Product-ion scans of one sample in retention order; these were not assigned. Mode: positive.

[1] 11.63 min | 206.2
       peak_mz  Rel. Int. [%]
          80.8             37
          85.9              7
         121.9             53
         146.8            100
         189.1              7

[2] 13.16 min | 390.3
       peak_mz  Rel. Int. [%]
         165.0              3
         193.0             64
         194.0              6
         198.1              8
         205.0             10
         264.7              4
         271.9              3
         273.9              3
         320.1              4
         322.1            100
         323.1             19
         334.1             28
         335.1              5
         373.1              4

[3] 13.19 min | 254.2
       peak_mz  Rel. Int. [%]
          80.7              4
         138.8              3
         194.1            100
         195.0             95
         196.1             12
         196.8             57
         212.0              7
         220.0              6
         235.0              4
         236.0              3
         237.0             87
         238.0             10

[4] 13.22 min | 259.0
       peak_mz  Rel. Int. [%]
         103.9              3
         154.8            100
         198.8             44
         199.9             20
         200.8             18
         202.0              2
         222.8              8
         240.1              4
         241.0              7

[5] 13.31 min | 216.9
       peak_mz  Rel. Int. [%]
          80.7            100
          90.8             13
         137.0              2
         148.9             11
         158.9              4
         172.1              2
         189.1              3
         198.0              3
         199.1              8
         200.0              2

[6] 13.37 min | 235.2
       peak_mz  Rel. Int. [%]
          69.9              7
          98.7             11
         109.9             40
         138.0             11
         162.0             54
         165.9            100
         166.9              9
         189.9             18
         191.0              7
         199.9              8
         207.0             60
         208.1              8
         217.0             24
         218.0              7

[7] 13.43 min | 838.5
       peak_mz  Rel. Int. [%]
         720.7             79
         721.7             54
         722.7             80
         770.5            100
         778.9             80
         779.8             57
         780.6             82
         792.7             51
         800.9             58
         801.7             49
         802.8             58
         818.7             61
         819.5             77
         820.4             92

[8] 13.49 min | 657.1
       peak_mz  Rel. Int. [%]
         538.7             28
         539.9             26
         540.8             26
         556.3            100
         557.3             27
         588.6             34
         595.3             53
         596.3             29
         598.2             28
         610.9             22
         613.3             28
         620.0             25
         639.3             90
         640.4             24

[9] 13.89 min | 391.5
       peak_mz  Rel. Int. [%]
         165.1              2
         191.0              2
         193.0             66
         194.0              5
         198.1              7
         205.0              9
         320.2              3
         322.1            100
         323.1             13
         324.1              2
         334.1             27
         335.2              4
         373.2              2

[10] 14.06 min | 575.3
       peak_mz  Rel. Int. [%]
         382.2             19
         410.3             16
         428.2            100
         429.3             25
         448.8              9
         456.9             19
         458.9             20
         506.6             14
         516.1              7
         516.8              6
         538.9             17
         556.3              6
         557.1              8
         558.3              7

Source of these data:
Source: Penicillium roqueforti
MS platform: LTQ FT
Preparation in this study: Microbial colonies sampled directly with a Prosolia flow-probe liquid microjunction surface sampling; MS1 acquisition on LTQ FT.
Method: flow-probe liquid microjunction sampling, LTQ FT, MS1
Material: microbial culture
Project: 40 Microbial Strains Worldwide Real-Time Metabolomics Using Flow-Probe Raw Thermo Files
